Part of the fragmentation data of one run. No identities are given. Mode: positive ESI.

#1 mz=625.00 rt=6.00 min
MZ 84.960 y 0.347
MZ 114.092 y 0.362
MZ 201.047 y 0.274
MZ 252.176 y 0.395
MZ 256.207 y 0.236
MZ 279.094 y 0.282
MZ 366.224 y 0.271
MZ 389.251 y 0.709
MZ 486.272 y 1.000
MZ 486.774 y 0.448
MZ 487.276 y 0.151
MZ 508.286 y 0.157
MZ 519.279 y 0.239
MZ 551.342 y 0.152
MZ 563.305 y 0.508
MZ 576.385 y 0.244
MZ 582.904 y 0.205
MZ 607.329 y 0.177

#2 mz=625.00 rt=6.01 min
MZ 84.960 y 1.000
MZ 97.969 y 0.201
MZ 112.113 y 0.185
MZ 114.092 y 0.503
MZ 201.047 y 0.218
MZ 252.176 y 0.336
MZ 256.207 y 0.232
MZ 279.095 y 0.259
MZ 299.110 y 0.217
MZ 389.252 y 0.812
MZ 486.274 y 0.661
MZ 486.777 y 0.279
MZ 508.288 y 0.267
MZ 519.280 y 0.244
MZ 563.306 y 0.632
MZ 576.388 y 0.308
MZ 582.904 y 0.240
MZ 607.331 y 0.287

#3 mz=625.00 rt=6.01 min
MZ 84.960 y 0.371
MZ 114.092 y 0.410
MZ 149.024 y 0.194
MZ 201.047 y 0.310
MZ 252.176 y 0.389
MZ 256.207 y 0.260
MZ 279.094 y 0.302
MZ 299.111 y 0.282
MZ 389.252 y 0.951
MZ 390.255 y 0.185
MZ 486.273 y 0.287
MZ 508.286 y 0.380
MZ 519.280 y 0.283
MZ 563.304 y 1.000
MZ 564.308 y 0.241
MZ 576.386 y 0.274
MZ 582.904 y 0.230
MZ 607.331 y 0.510

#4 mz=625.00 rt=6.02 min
MZ 84.960 y 0.353
MZ 114.092 y 0.382
MZ 201.047 y 0.243
MZ 244.206 y 0.167
MZ 252.175 y 0.281
MZ 256.206 y 0.213
MZ 279.095 y 0.261
MZ 291.158 y 0.207
MZ 299.111 y 0.260
MZ 389.252 y 1.000
MZ 390.255 y 0.204
MZ 508.285 y 0.285
MZ 519.279 y 0.210
MZ 563.304 y 0.858
MZ 564.308 y 0.211
MZ 576.386 y 0.283
MZ 582.906 y 0.192
MZ 607.330 y 0.445

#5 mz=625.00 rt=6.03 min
MZ 84.960 y 0.313
MZ 114.092 y 0.321
MZ 201.047 y 0.215
MZ 252.176 y 0.203
MZ 256.207 y 0.174
MZ 279.095 y 0.237
MZ 291.158 y 0.208
MZ 299.111 y 0.192
MZ 389.251 y 1.000
MZ 390.256 y 0.192
MZ 508.285 y 0.149
MZ 563.305 y 0.587
MZ 564.309 y 0.148
MZ 576.385 y 0.238
MZ 576.888 y 0.159
MZ 582.901 y 0.150
MZ 601.190 y 0.496
MZ 607.331 y 0.245

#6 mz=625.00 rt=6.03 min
MZ 84.960 y 0.210
MZ 114.092 y 0.220
MZ 201.047 y 0.142
MZ 244.206 y 0.106
MZ 252.175 y 0.131
MZ 256.207 y 0.119
MZ 266.172 y 0.092
MZ 279.094 y 0.138
MZ 291.158 y 0.165
MZ 389.252 y 0.781
MZ 390.255 y 0.145
MZ 428.301 y 0.157
MZ 563.304 y 0.270
MZ 576.387 y 0.137
MZ 582.904 y 0.093
MZ 601.190 y 1.000
MZ 602.194 y 0.282
MZ 607.332 y 0.087

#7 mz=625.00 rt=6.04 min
MZ 84.960 y 0.101
MZ 114.092 y 0.111
MZ 180.175 y 0.058
MZ 201.047 y 0.081
MZ 252.175 y 0.057
MZ 256.206 y 0.057
MZ 266.175 y 0.148
MZ 279.094 y 0.088
MZ 282.138 y 0.087
MZ 291.158 y 0.088
MZ 389.251 y 0.417
MZ 390.255 y 0.075
MZ 428.300 y 0.096
MZ 563.305 y 0.112
MZ 576.385 y 0.068
MZ 601.190 y 1.000
MZ 602.194 y 0.303
MZ 603.196 y 0.068

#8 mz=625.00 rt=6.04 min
MZ 84.960 y 0.064
MZ 114.092 y 0.070
MZ 180.175 y 0.063
MZ 201.047 y 0.045
MZ 256.207 y 0.042
MZ 266.175 y 0.145
MZ 279.095 y 0.051
MZ 282.138 y 0.090
MZ 288.155 y 0.039
MZ 291.158 y 0.045
MZ 389.252 y 0.272
MZ 390.255 y 0.051
MZ 428.301 y 0.044
MZ 508.285 y 0.041
MZ 563.305 y 0.069
MZ 601.190 y 1.000
MZ 602.194 y 0.299
MZ 603.197 y 0.063

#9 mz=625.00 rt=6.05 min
MZ 84.960 y 0.048
MZ 107.086 y 0.032
MZ 114.092 y 0.054
MZ 180.176 y 0.051
MZ 201.048 y 0.039
MZ 256.206 y 0.032
MZ 266.175 y 0.118
MZ 279.095 y 0.040
MZ 282.138 y 0.075
MZ 288.155 y 0.034
MZ 389.252 y 0.210
MZ 390.255 y 0.038
MZ 508.286 y 0.060
MZ 563.304 y 0.055
MZ 601.190 y 1.000
MZ 602.194 y 0.291
MZ 603.196 y 0.066
MZ 617.165 y 0.034

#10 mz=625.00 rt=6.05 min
MZ 84.960 y 0.036
MZ 114.092 y 0.040
MZ 180.175 y 0.029
MZ 201.047 y 0.028
MZ 256.207 y 0.024
MZ 266.175 y 0.072
MZ 279.095 y 0.029
MZ 282.139 y 0.044
MZ 389.252 y 0.167
MZ 390.255 y 0.030
MZ 508.285 y 0.072
MZ 508.788 y 0.037
MZ 563.305 y 0.042
MZ 601.190 y 1.000
MZ 601.437 y 0.037
MZ 602.193 y 0.296
MZ 603.196 y 0.068
MZ 617.164 y 0.034

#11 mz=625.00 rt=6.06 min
MZ 84.960 y 0.028
MZ 114.092 y 0.029
MZ 149.024 y 0.023
MZ 201.047 y 0.020
MZ 254.191 y 0.017
MZ 256.206 y 0.018
MZ 266.177 y 0.036
MZ 279.094 y 0.022
MZ 389.252 y 0.126
MZ 390.255 y 0.023
MZ 508.286 y 0.079
MZ 508.787 y 0.036
MZ 563.304 y 0.026
MZ 601.190 y 1.000
MZ 601.438 y 0.039
MZ 602.194 y 0.293
MZ 603.196 y 0.069
MZ 617.164 y 0.034

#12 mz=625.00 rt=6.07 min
MZ 84.960 y 0.024
MZ 114.092 y 0.027
MZ 149.024 y 0.021
MZ 201.047 y 0.015
MZ 254.192 y 0.023
MZ 256.206 y 0.015
MZ 279.094 y 0.017
MZ 389.251 y 0.109
MZ 390.255 y 0.022
MZ 508.285 y 0.088
MZ 508.787 y 0.041
MZ 509.288 y 0.014
MZ 563.304 y 0.019
MZ 601.190 y 1.000
MZ 601.438 y 0.039
MZ 602.193 y 0.301
MZ 603.196 y 0.067
MZ 617.164 y 0.035

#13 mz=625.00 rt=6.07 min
MZ 84.960 y 0.091
MZ 89.061 y 0.019
MZ 114.092 y 0.042
MZ 149.024 y 0.024
MZ 201.048 y 0.023
MZ 254.191 y 0.035
MZ 256.206 y 0.022
MZ 266.191 y 0.018
MZ 279.095 y 0.028
MZ 389.252 y 0.128
MZ 390.256 y 0.022
MZ 508.287 y 0.114
MZ 508.788 y 0.052
MZ 601.192 y 1.000
MZ 601.440 y 0.027
MZ 602.196 y 0.289
MZ 603.198 y 0.064
MZ 617.166 y 0.032

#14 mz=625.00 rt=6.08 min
MZ 84.960 y 0.047
MZ 114.092 y 0.051
MZ 149.024 y 0.025
MZ 201.047 y 0.035
MZ 254.191 y 0.038
MZ 256.207 y 0.033
MZ 279.094 y 0.037
MZ 389.251 y 0.158
MZ 390.255 y 0.028
MZ 427.267 y 0.027
MZ 508.285 y 0.119
MZ 508.786 y 0.052
MZ 563.304 y 0.027
MZ 601.190 y 1.000
MZ 601.437 y 0.032
MZ 602.193 y 0.284
MZ 603.196 y 0.064
MZ 617.163 y 0.032

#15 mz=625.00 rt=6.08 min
MZ 84.960 y 0.107
MZ 114.092 y 0.119
MZ 201.048 y 0.073
MZ 254.192 y 0.068
MZ 256.207 y 0.068
MZ 279.094 y 0.083
MZ 389.252 y 0.305
MZ 390.255 y 0.059
MZ 427.268 y 0.052
MZ 508.286 y 0.136
MZ 508.788 y 0.066
MZ 530.299 y 0.053
MZ 563.305 y 0.060
MZ 576.388 y 0.045
MZ 601.191 y 1.000
MZ 602.194 y 0.294
MZ 603.197 y 0.059
MZ 607.330 y 0.046

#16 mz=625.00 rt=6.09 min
MZ 84.960 y 0.304
MZ 114.092 y 0.343
MZ 201.047 y 0.233
MZ 252.175 y 0.131
MZ 254.191 y 0.112
MZ 256.207 y 0.189
MZ 279.094 y 0.222
MZ 389.252 y 0.794
MZ 390.255 y 0.140
MZ 508.286 y 0.194
MZ 519.278 y 0.121
MZ 530.298 y 0.153
MZ 563.306 y 0.232
MZ 576.389 y 0.119
MZ 582.901 y 0.119
MZ 601.191 y 1.000
MZ 602.194 y 0.286
MZ 607.331 y 0.162

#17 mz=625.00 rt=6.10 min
MZ 84.960 y 0.483
MZ 112.113 y 0.175
MZ 114.092 y 0.558
MZ 201.047 y 0.383
MZ 244.207 y 0.176
MZ 252.174 y 0.188
MZ 256.206 y 0.298
MZ 266.191 y 0.184
MZ 279.095 y 0.410
MZ 389.252 y 1.000
MZ 390.255 y 0.186
MZ 500.270 y 0.193
MZ 519.279 y 0.300
MZ 563.306 y 0.416
MZ 582.902 y 0.193
MZ 601.190 y 0.574
MZ 603.435 y 0.170
MZ 607.330 y 0.336

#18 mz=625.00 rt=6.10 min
MZ 84.960 y 0.667
MZ 112.113 y 0.264
MZ 114.092 y 0.709
MZ 201.047 y 0.417
MZ 244.206 y 0.228
MZ 252.176 y 0.220
MZ 256.207 y 0.405
MZ 266.191 y 0.283
MZ 279.094 y 0.437
MZ 389.252 y 1.000
MZ 441.210 y 0.260
MZ 500.270 y 0.273
MZ 519.278 y 0.353
MZ 563.304 y 0.480
MZ 576.386 y 0.244
MZ 601.191 y 0.240
MZ 603.432 y 0.212
MZ 607.331 y 0.440

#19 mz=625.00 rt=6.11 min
MZ 84.960 y 0.889
MZ 112.112 y 0.319
MZ 114.092 y 0.894
MZ 201.047 y 0.634
MZ 244.207 y 0.290
MZ 256.206 y 0.503
MZ 266.193 y 0.345
MZ 279.094 y 0.679
MZ 389.251 y 1.000
MZ 416.318 y 0.292
MZ 441.211 y 0.512
MZ 500.269 y 0.320
MZ 519.279 y 0.499
MZ 546.896 y 0.281
MZ 563.303 y 0.591
MZ 576.388 y 0.355
MZ 603.430 y 0.285
MZ 607.330 y 0.632

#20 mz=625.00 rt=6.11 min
MZ 84.960 y 0.963
MZ 114.092 y 0.965
MZ 201.047 y 0.709
MZ 256.207 y 0.539
MZ 266.193 y 0.423
MZ 279.094 y 0.740
MZ 315.121 y 0.317
MZ 389.251 y 0.799
MZ 416.318 y 0.469
MZ 441.212 y 0.561
MZ 500.270 y 0.425
MZ 519.278 y 0.531
MZ 530.298 y 0.367
MZ 563.304 y 0.602
MZ 576.387 y 0.337
MZ 603.431 y 0.356
MZ 607.330 y 1.000
MZ 619.441 y 0.380

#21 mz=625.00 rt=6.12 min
MZ 84.960 y 0.542
MZ 112.113 y 0.200
MZ 114.092 y 0.554
MZ 201.047 y 0.355
MZ 256.207 y 0.263
MZ 266.193 y 0.243
MZ 279.095 y 0.447
MZ 315.122 y 0.264
MZ 389.251 y 0.325
MZ 416.317 y 0.329
MZ 519.280 y 0.287
MZ 530.299 y 0.402
MZ 530.801 y 0.195
MZ 563.305 y 0.301
MZ 603.434 y 0.207
MZ 607.331 y 1.000
MZ 608.334 y 0.260
MZ 619.440 y 0.221

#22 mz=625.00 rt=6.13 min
MZ 84.960 y 0.382
MZ 112.113 y 0.132
MZ 114.092 y 0.362
MZ 201.047 y 0.254
MZ 256.207 y 0.188
MZ 266.192 y 0.168
MZ 279.095 y 0.301
MZ 315.121 y 0.208
MZ 389.250 y 0.162
MZ 416.316 y 0.231
MZ 519.280 y 0.194
MZ 530.298 y 0.503
MZ 530.801 y 0.236
MZ 563.304 y 0.291
MZ 603.431 y 0.137
MZ 607.331 y 1.000
MZ 608.334 y 0.273
MZ 619.442 y 0.141

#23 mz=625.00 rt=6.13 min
MZ 84.960 y 0.325
MZ 112.113 y 0.133
MZ 114.092 y 0.316
MZ 201.047 y 0.209
MZ 252.176 y 0.142
MZ 256.207 y 0.172
MZ 266.194 y 0.154
MZ 279.094 y 0.251
MZ 315.121 y 0.159
MZ 416.317 y 0.178
MZ 519.281 y 0.127
MZ 530.299 y 0.695
MZ 530.801 y 0.338
MZ 531.300 y 0.131
MZ 563.305 y 0.359
MZ 603.432 y 0.133
MZ 607.331 y 1.000
MZ 608.334 y 0.274

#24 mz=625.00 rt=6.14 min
MZ 84.960 y 0.332
MZ 112.112 y 0.138
MZ 114.092 y 0.321
MZ 133.088 y 0.138
MZ 201.047 y 0.238
MZ 254.191 y 0.136
MZ 256.206 y 0.172
MZ 266.193 y 0.167
MZ 279.094 y 0.274
MZ 506.357 y 0.134
MZ 530.298 y 0.875
MZ 530.800 y 0.462
MZ 531.301 y 0.156
MZ 563.305 y 0.415
MZ 576.387 y 0.131
MZ 603.431 y 0.137
MZ 607.331 y 1.000
MZ 608.334 y 0.266

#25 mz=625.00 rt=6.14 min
MZ 84.960 y 0.366
MZ 112.113 y 0.159
MZ 114.092 y 0.335
MZ 201.047 y 0.249
MZ 254.191 y 0.158
MZ 256.207 y 0.184
MZ 266.191 y 0.145
MZ 279.095 y 0.272
MZ 433.279 y 0.135
MZ 530.299 y 1.000
MZ 530.801 y 0.525
MZ 531.303 y 0.172
MZ 563.305 y 0.433
MZ 565.319 y 0.141
MZ 576.389 y 0.141
MZ 603.433 y 0.169
MZ 607.331 y 0.756
MZ 608.334 y 0.186

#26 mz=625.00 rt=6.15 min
MZ 84.960 y 0.470
MZ 112.112 y 0.188
MZ 114.092 y 0.478
MZ 201.047 y 0.340
MZ 254.191 y 0.258
MZ 256.207 y 0.243
MZ 266.192 y 0.186
MZ 279.094 y 0.377
MZ 387.236 y 0.176
MZ 407.240 y 0.176
MZ 433.277 y 0.220
MZ 530.298 y 1.000
MZ 530.801 y 0.506
MZ 563.305 y 0.448
MZ 565.318 y 0.172
MZ 603.433 y 0.239
MZ 607.331 y 0.809
MZ 608.334 y 0.236

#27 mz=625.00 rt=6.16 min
MZ 84.960 y 0.648
MZ 112.113 y 0.263
MZ 114.092 y 0.616
MZ 201.047 y 0.450
MZ 252.176 y 0.203
MZ 254.191 y 0.270
MZ 256.207 y 0.303
MZ 266.192 y 0.264
MZ 279.094 y 0.434
MZ 387.235 y 0.249
MZ 433.278 y 0.287
MZ 530.299 y 0.823
MZ 530.800 y 0.359
MZ 563.305 y 0.431
MZ 603.431 y 0.277
MZ 607.331 y 1.000
MZ 608.334 y 0.259
MZ 619.440 y 0.266

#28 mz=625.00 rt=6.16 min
MZ 84.960 y 0.618
MZ 112.113 y 0.229
MZ 114.092 y 0.580
MZ 201.047 y 0.426
MZ 254.191 y 0.268
MZ 256.206 y 0.260
MZ 266.192 y 0.245
MZ 279.094 y 0.419
MZ 387.235 y 0.210
MZ 407.240 y 0.217
MZ 433.279 y 0.329
MZ 522.284 y 0.201
MZ 530.299 y 0.387
MZ 563.305 y 0.321
MZ 603.433 y 0.273
MZ 607.331 y 1.000
MZ 608.333 y 0.253
MZ 619.440 y 0.369

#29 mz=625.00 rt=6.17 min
MZ 84.960 y 0.648
MZ 112.113 y 0.262
MZ 114.092 y 0.665
MZ 201.047 y 0.506
MZ 254.191 y 0.254
MZ 256.207 y 0.298
MZ 258.222 y 0.229
MZ 266.191 y 0.283
MZ 279.094 y 0.493
MZ 387.234 y 0.220
MZ 407.240 y 0.240
MZ 433.277 y 0.342
MZ 522.281 y 0.223
MZ 563.305 y 0.337
MZ 603.433 y 0.272
MZ 607.331 y 1.000
MZ 608.333 y 0.274
MZ 619.440 y 0.467

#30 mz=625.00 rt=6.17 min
MZ 84.960 y 0.924
MZ 112.112 y 0.292
MZ 114.092 y 0.818
MZ 201.047 y 0.586
MZ 254.191 y 0.306
MZ 256.207 y 0.349
MZ 258.222 y 0.281
MZ 266.191 y 0.339
MZ 279.095 y 0.654
MZ 387.236 y 0.253
MZ 407.240 y 0.349
MZ 433.278 y 0.429
MZ 522.283 y 0.357
MZ 563.306 y 0.330
MZ 603.431 y 0.377
MZ 607.332 y 1.000
MZ 608.333 y 0.278
MZ 619.440 y 0.540

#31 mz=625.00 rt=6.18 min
MZ 84.960 y 0.940
MZ 112.112 y 0.302
MZ 114.092 y 0.843
MZ 201.047 y 0.647
MZ 254.191 y 0.360
MZ 256.206 y 0.347
MZ 258.222 y 0.342
MZ 266.192 y 0.390
MZ 279.094 y 0.704
MZ 279.157 y 0.261
MZ 407.242 y 0.424
MZ 433.277 y 0.438
MZ 522.281 y 0.407
MZ 603.432 y 0.359
MZ 603.933 y 0.250
MZ 607.331 y 1.000
MZ 608.333 y 0.256
MZ 619.440 y 0.446

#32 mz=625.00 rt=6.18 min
MZ 84.960 y 0.780
MZ 112.113 y 0.304
MZ 114.092 y 0.717
MZ 201.047 y 0.578
MZ 254.192 y 0.291
MZ 256.206 y 0.340
MZ 258.222 y 0.304
MZ 266.192 y 0.353
MZ 279.094 y 0.624
MZ 279.157 y 0.248
MZ 329.137 y 0.572
MZ 407.240 y 0.346
MZ 433.280 y 0.407
MZ 522.283 y 0.364
MZ 552.311 y 0.274
MZ 603.436 y 0.286
MZ 607.330 y 1.000
MZ 608.333 y 0.289

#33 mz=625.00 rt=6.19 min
MZ 84.960 y 0.573
MZ 91.055 y 0.227
MZ 114.091 y 0.496
MZ 201.047 y 0.411
MZ 254.191 y 0.215
MZ 256.207 y 0.262
MZ 258.222 y 0.225
MZ 266.192 y 0.293
MZ 279.094 y 0.415
MZ 329.136 y 1.000
MZ 407.242 y 0.246
MZ 433.278 y 0.312
MZ 522.281 y 0.199
MZ 552.313 y 0.436
MZ 552.813 y 0.192
MZ 603.432 y 0.216
MZ 607.330 y 0.740
MZ 608.335 y 0.209

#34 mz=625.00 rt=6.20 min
MZ 84.960 y 0.287
MZ 91.054 y 0.125
MZ 114.092 y 0.246
MZ 201.047 y 0.188
MZ 254.191 y 0.115
MZ 256.207 y 0.120
MZ 258.221 y 0.117
MZ 265.108 y 0.144
MZ 266.192 y 0.148
MZ 279.095 y 0.207
MZ 281.115 y 0.119
MZ 329.136 y 1.000
MZ 330.139 y 0.164
MZ 433.279 y 0.156
MZ 461.143 y 0.110
MZ 552.311 y 0.333
MZ 552.813 y 0.179
MZ 607.331 y 0.302

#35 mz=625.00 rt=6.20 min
MZ 84.960 y 0.162
MZ 91.055 y 0.107
MZ 114.092 y 0.151
MZ 201.047 y 0.128
MZ 256.207 y 0.081
MZ 258.222 y 0.074
MZ 265.108 y 0.108
MZ 266.192 y 0.099
MZ 279.094 y 0.129
MZ 281.115 y 0.098
MZ 329.137 y 1.000
MZ 330.141 y 0.176
MZ 433.278 y 0.078
MZ 461.142 y 0.091
MZ 552.311 y 0.294
MZ 552.814 y 0.149
MZ 563.304 y 0.087
MZ 607.331 y 0.146

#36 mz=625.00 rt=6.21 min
MZ 84.960 y 0.114
MZ 91.055 y 0.083
MZ 105.034 y 0.053
MZ 114.092 y 0.113
MZ 128.062 y 0.062
MZ 155.086 y 0.055
MZ 201.047 y 0.084
MZ 265.107 y 0.073
MZ 266.192 y 0.076
MZ 279.095 y 0.101
MZ 281.115 y 0.065
MZ 329.136 y 1.000
MZ 330.140 y 0.176
MZ 461.143 y 0.064
MZ 552.311 y 0.253
MZ 552.812 y 0.124
MZ 563.305 y 0.085
MZ 607.331 y 0.079

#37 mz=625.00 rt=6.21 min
MZ 84.961 y 0.093
MZ 91.055 y 0.073
MZ 105.034 y 0.052
MZ 114.092 y 0.091
MZ 128.062 y 0.055
MZ 155.086 y 0.055
MZ 201.047 y 0.076
MZ 258.223 y 0.048
MZ 265.108 y 0.064
MZ 266.192 y 0.062
MZ 279.094 y 0.081
MZ 329.137 y 1.000
MZ 330.140 y 0.177
MZ 461.143 y 0.051
MZ 552.312 y 0.184
MZ 552.815 y 0.094
MZ 563.304 y 0.073
MZ 607.331 y 0.068

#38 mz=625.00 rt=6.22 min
MZ 84.960 y 0.088
MZ 91.054 y 0.059
MZ 105.034 y 0.042
MZ 114.092 y 0.077
MZ 128.063 y 0.046
MZ 155.086 y 0.046
MZ 201.047 y 0.068
MZ 254.192 y 0.044
MZ 265.109 y 0.047
MZ 266.191 y 0.049
MZ 279.094 y 0.073
MZ 329.137 y 1.000
MZ 330.140 y 0.173
MZ 461.143 y 0.043
MZ 552.311 y 0.117
MZ 552.814 y 0.060
MZ 563.304 y 0.059
MZ 607.331 y 0.078

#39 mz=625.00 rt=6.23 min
MZ 84.960 y 0.106
MZ 91.055 y 0.060
MZ 105.034 y 0.041
MZ 112.113 y 0.042
MZ 114.092 y 0.100
MZ 128.063 y 0.046
MZ 155.086 y 0.042
MZ 201.046 y 0.084
MZ 254.191 y 0.050
MZ 256.206 y 0.041
MZ 266.192 y 0.063
MZ 270.223 y 0.053
MZ 279.094 y 0.085
MZ 329.136 y 1.000
MZ 330.140 y 0.172
MZ 552.312 y 0.067
MZ 563.303 y 0.059
MZ 607.331 y 0.099

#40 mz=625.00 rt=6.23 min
MZ 84.960 y 0.121
MZ 91.055 y 0.061
MZ 105.034 y 0.040
MZ 112.112 y 0.052
MZ 114.092 y 0.108
MZ 128.063 y 0.050
MZ 201.047 y 0.099
MZ 254.191 y 0.062
MZ 256.206 y 0.047
MZ 258.222 y 0.049
MZ 266.192 y 0.075
MZ 270.223 y 0.072
MZ 279.095 y 0.106
MZ 329.137 y 1.000
MZ 330.140 y 0.183
MZ 552.310 y 0.040
MZ 563.304 y 0.064
MZ 607.330 y 0.109

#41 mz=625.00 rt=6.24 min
MZ 84.960 y 0.176
MZ 91.055 y 0.063
MZ 112.112 y 0.069
MZ 114.092 y 0.171
MZ 201.047 y 0.125
MZ 254.191 y 0.080
MZ 256.207 y 0.058
MZ 258.222 y 0.065
MZ 266.192 y 0.108
MZ 270.222 y 0.102
MZ 279.094 y 0.137
MZ 329.137 y 1.000
MZ 330.141 y 0.171
MZ 477.306 y 0.065
MZ 544.298 y 0.066
MZ 563.302 y 0.083
MZ 607.330 y 0.147
MZ 619.440 y 0.068

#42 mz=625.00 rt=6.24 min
MZ 84.960 y 0.337
MZ 91.055 y 0.112
MZ 112.112 y 0.113
MZ 114.092 y 0.292
MZ 201.047 y 0.253
MZ 254.191 y 0.129
MZ 258.222 y 0.115
MZ 266.192 y 0.208
MZ 270.222 y 0.141
MZ 279.095 y 0.256
MZ 329.137 y 1.000
MZ 330.141 y 0.172
MZ 477.305 y 0.125
MZ 544.297 y 0.111
MZ 563.305 y 0.187
MZ 607.331 y 0.316
MZ 609.344 y 0.113
MZ 619.441 y 0.126

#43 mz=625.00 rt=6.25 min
MZ 84.960 y 0.803
MZ 112.113 y 0.256
MZ 114.092 y 0.626
MZ 201.047 y 0.509
MZ 238.160 y 0.286
MZ 256.207 y 0.249
MZ 258.222 y 0.272
MZ 265.108 y 0.329
MZ 266.191 y 0.413
MZ 270.224 y 0.284
MZ 279.095 y 0.640
MZ 329.137 y 0.996
MZ 461.144 y 0.307
MZ 477.304 y 0.301
MZ 544.296 y 0.284
MZ 563.304 y 0.405
MZ 607.330 y 1.000
MZ 609.346 y 0.286

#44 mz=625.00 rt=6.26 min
MZ 84.960 y 0.572
MZ 114.091 y 0.477
MZ 201.046 y 0.450
MZ 207.066 y 0.202
MZ 238.160 y 0.210
MZ 258.222 y 0.216
MZ 265.108 y 0.372
MZ 266.192 y 0.317
MZ 270.222 y 0.196
MZ 279.094 y 0.470
MZ 329.136 y 0.313
MZ 461.143 y 0.331
MZ 544.297 y 0.226
MZ 563.303 y 0.354
MZ 574.325 y 0.271
MZ 607.331 y 1.000
MZ 608.334 y 0.226
MZ 609.344 y 0.269

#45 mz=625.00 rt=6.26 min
MZ 84.960 y 0.542
MZ 114.092 y 0.460
MZ 152.108 y 0.227
MZ 201.047 y 0.418
MZ 207.066 y 0.221
MZ 254.191 y 0.218
MZ 258.222 y 0.211
MZ 265.108 y 0.417
MZ 266.191 y 0.275
MZ 279.095 y 0.439
MZ 461.143 y 0.399
MZ 544.295 y 0.195
MZ 563.305 y 0.361
MZ 574.324 y 0.393
MZ 574.827 y 0.219
MZ 607.331 y 1.000
MZ 608.334 y 0.257
MZ 609.344 y 0.237

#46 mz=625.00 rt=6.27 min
MZ 84.960 y 0.613
MZ 114.092 y 0.481
MZ 152.108 y 0.599
MZ 201.047 y 0.470
MZ 254.191 y 0.283
MZ 258.223 y 0.241
MZ 265.108 y 0.432
MZ 266.192 y 0.334
MZ 279.094 y 0.435
MZ 292.189 y 0.265
MZ 461.143 y 0.389
MZ 485.179 y 0.314
MZ 563.306 y 0.404
MZ 574.325 y 0.680
MZ 574.826 y 0.360
MZ 607.331 y 1.000
MZ 608.336 y 0.264
MZ 609.346 y 0.266

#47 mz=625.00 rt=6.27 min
MZ 84.960 y 0.646
MZ 114.092 y 0.571
MZ 124.112 y 0.378
MZ 152.107 y 1.000
MZ 201.046 y 0.491
MZ 254.190 y 0.384
MZ 265.108 y 0.386
MZ 266.191 y 0.375
MZ 279.095 y 0.534
MZ 292.189 y 0.446
MZ 329.137 y 0.414
MZ 461.142 y 0.336
MZ 485.178 y 0.745
MZ 563.305 y 0.413
MZ 571.179 y 0.276
MZ 574.324 y 0.940
MZ 574.827 y 0.516
MZ 607.330 y 0.797

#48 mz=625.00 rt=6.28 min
MZ 84.960 y 0.435
MZ 114.091 y 0.344
MZ 124.113 y 0.294
MZ 152.108 y 0.785
MZ 201.047 y 0.337
MZ 254.191 y 0.283
MZ 266.193 y 0.271
MZ 279.095 y 0.379
MZ 292.189 y 0.362
MZ 329.137 y 0.382
MZ 437.218 y 0.220
MZ 485.179 y 1.000
MZ 486.183 y 0.245
MZ 563.306 y 0.196
MZ 571.179 y 0.260
MZ 574.324 y 0.572
MZ 574.827 y 0.329
MZ 607.330 y 0.333

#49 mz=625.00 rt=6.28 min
MZ 84.960 y 0.326
MZ 114.091 y 0.233
MZ 124.113 y 0.180
MZ 152.107 y 0.438
MZ 201.047 y 0.230
MZ 254.191 y 0.162
MZ 266.193 y 0.198
MZ 279.094 y 0.248
MZ 281.116 y 0.193
MZ 292.189 y 0.211
MZ 329.137 y 0.304
MZ 437.218 y 0.160
MZ 485.178 y 1.000
MZ 486.183 y 0.243
MZ 571.179 y 0.285
MZ 574.324 y 0.301
MZ 574.825 y 0.154
MZ 607.332 y 0.187

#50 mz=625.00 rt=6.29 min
MZ 84.960 y 0.271
MZ 114.092 y 0.203
MZ 152.107 y 0.253
MZ 201.048 y 0.190
MZ 254.190 y 0.131
MZ 258.222 y 0.122
MZ 266.192 y 0.164
MZ 279.094 y 0.204
MZ 281.116 y 0.191
MZ 292.190 y 0.135
MZ 329.136 y 0.271
MZ 361.286 y 0.113
MZ 437.219 y 0.125
MZ 477.302 y 0.121
MZ 485.179 y 1.000
MZ 486.182 y 0.216
MZ 571.179 y 0.309
MZ 574.324 y 0.156

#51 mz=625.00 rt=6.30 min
MZ 84.960 y 0.321
MZ 114.092 y 0.239
MZ 152.107 y 0.142
MZ 201.047 y 0.275
MZ 254.190 y 0.123
MZ 258.222 y 0.161
MZ 261.111 y 0.170
MZ 266.191 y 0.206
MZ 268.208 y 0.124
MZ 270.222 y 0.128
MZ 279.094 y 0.257
MZ 281.115 y 0.224
MZ 329.137 y 0.256
MZ 361.286 y 0.245
MZ 477.303 y 0.143
MZ 485.178 y 1.000
MZ 486.183 y 0.240
MZ 571.178 y 0.342

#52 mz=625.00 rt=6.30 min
MZ 84.960 y 0.473
MZ 114.092 y 0.418
MZ 201.047 y 0.422
MZ 254.191 y 0.178
MZ 258.222 y 0.229
MZ 261.111 y 0.360
MZ 266.191 y 0.339
MZ 268.208 y 0.202
MZ 270.221 y 0.222
MZ 279.094 y 0.455
MZ 281.114 y 0.239
MZ 329.137 y 0.244
MZ 361.286 y 0.533
MZ 418.331 y 0.209
MZ 477.305 y 0.229
MZ 485.179 y 1.000
MZ 486.184 y 0.225
MZ 571.179 y 0.378

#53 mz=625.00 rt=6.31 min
MZ 84.960 y 0.629
MZ 114.092 y 0.501
MZ 201.047 y 0.422
MZ 254.192 y 0.214
MZ 258.222 y 0.307
MZ 261.110 y 0.454
MZ 266.192 y 0.410
MZ 270.222 y 0.302
MZ 279.094 y 0.473
MZ 279.206 y 0.267
MZ 361.286 y 1.000
MZ 362.288 y 0.219
MZ 418.332 y 0.680
MZ 477.303 y 0.284
MZ 485.179 y 0.572
MZ 547.382 y 0.225
MZ 571.180 y 0.327
MZ 607.330 y 0.231

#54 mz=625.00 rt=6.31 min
MZ 84.960 y 0.451
MZ 114.092 y 0.360
MZ 201.047 y 0.299
MZ 254.192 y 0.203
MZ 258.223 y 0.277
MZ 261.111 y 0.294
MZ 266.191 y 0.318
MZ 270.223 y 0.250
MZ 279.095 y 0.367
MZ 279.207 y 0.249
MZ 361.286 y 0.953
MZ 362.289 y 0.230
MZ 418.332 y 1.000
MZ 419.335 y 0.257
MZ 477.304 y 0.190
MZ 521.330 y 0.173
MZ 547.384 y 0.213
MZ 607.331 y 0.265

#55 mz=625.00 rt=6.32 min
MZ 84.960 y 0.432
MZ 114.092 y 0.291
MZ 201.047 y 0.297
MZ 254.191 y 0.196
MZ 258.222 y 0.225
MZ 261.110 y 0.160
MZ 266.192 y 0.256
MZ 270.223 y 0.199
MZ 279.094 y 0.290
MZ 279.208 y 0.187
MZ 361.285 y 0.791
MZ 362.289 y 0.177
MZ 418.332 y 1.000
MZ 419.335 y 0.246
MZ 477.304 y 0.186
MZ 547.382 y 0.167
MZ 603.926 y 0.146
MZ 607.331 y 0.285

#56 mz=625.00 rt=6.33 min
MZ 84.960 y 0.437
MZ 114.091 y 0.316
MZ 201.047 y 0.303
MZ 254.191 y 0.275
MZ 258.223 y 0.309
MZ 266.192 y 0.305
MZ 270.222 y 0.239
MZ 279.094 y 0.358
MZ 279.207 y 0.180
MZ 361.286 y 0.666
MZ 418.332 y 1.000
MZ 419.335 y 0.248
MZ 477.304 y 0.199
MZ 521.331 y 0.168
MZ 547.381 y 0.224
MZ 596.338 y 0.245
MZ 603.925 y 0.182
MZ 607.331 y 0.380

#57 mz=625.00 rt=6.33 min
MZ 84.960 y 0.691
MZ 114.092 y 0.536
MZ 201.047 y 0.548
MZ 254.191 y 0.493
MZ 258.222 y 0.474
MZ 266.191 y 0.467
MZ 270.221 y 0.378
MZ 279.094 y 0.595
MZ 353.229 y 0.292
MZ 361.285 y 0.611
MZ 418.332 y 1.000
MZ 477.303 y 0.300
MZ 547.383 y 0.385
MZ 596.337 y 0.585
MZ 596.839 y 0.321
MZ 603.924 y 0.368
MZ 604.426 y 0.281
MZ 607.331 y 0.603

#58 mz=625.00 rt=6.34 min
MZ 84.960 y 1.000
MZ 114.091 y 0.715
MZ 149.023 y 0.418
MZ 201.047 y 0.822
MZ 254.190 y 0.691
MZ 258.222 y 0.576
MZ 265.108 y 0.432
MZ 266.192 y 0.688
MZ 270.222 y 0.514
MZ 279.094 y 0.800
MZ 353.230 y 0.440
MZ 418.332 y 0.561
MZ 493.168 y 0.585
MZ 547.382 y 0.495
MZ 596.338 y 0.925
MZ 596.841 y 0.534
MZ 603.924 y 0.574
MZ 607.329 y 0.840

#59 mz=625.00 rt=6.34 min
MZ 84.960 y 0.803
MZ 114.092 y 0.589
MZ 149.024 y 1.000
MZ 201.047 y 0.669
MZ 207.066 y 0.354
MZ 254.191 y 0.447
MZ 258.222 y 0.438
MZ 265.107 y 0.471
MZ 266.192 y 0.543
MZ 270.221 y 0.420
MZ 279.094 y 0.590
MZ 337.199 y 0.490
MZ 493.168 y 0.846
MZ 547.383 y 0.412
MZ 596.338 y 0.618
MZ 603.924 y 0.463
MZ 604.426 y 0.382
MZ 607.330 y 0.597

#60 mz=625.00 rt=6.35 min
MZ 84.960 y 0.279
MZ 114.092 y 0.250
MZ 121.029 y 0.300
MZ 149.024 y 1.000
MZ 201.046 y 0.235
MZ 207.066 y 0.353
MZ 265.108 y 0.262
MZ 266.191 y 0.218
MZ 279.094 y 0.275
MZ 279.157 y 0.225
MZ 337.199 y 0.404
MZ 395.073 y 0.371
MZ 411.039 y 0.187
MZ 417.056 y 0.210
MZ 493.168 y 0.569
MZ 603.925 y 0.239
MZ 604.427 y 0.183
MZ 607.331 y 0.225

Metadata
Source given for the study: cover crops
Study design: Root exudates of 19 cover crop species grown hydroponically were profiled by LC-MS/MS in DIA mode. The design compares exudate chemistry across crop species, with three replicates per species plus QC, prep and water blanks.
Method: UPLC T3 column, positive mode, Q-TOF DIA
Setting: hydroponic
Material: root exudate
Project: CoverCrop RootExudates LCMS/MS DIA
Accession: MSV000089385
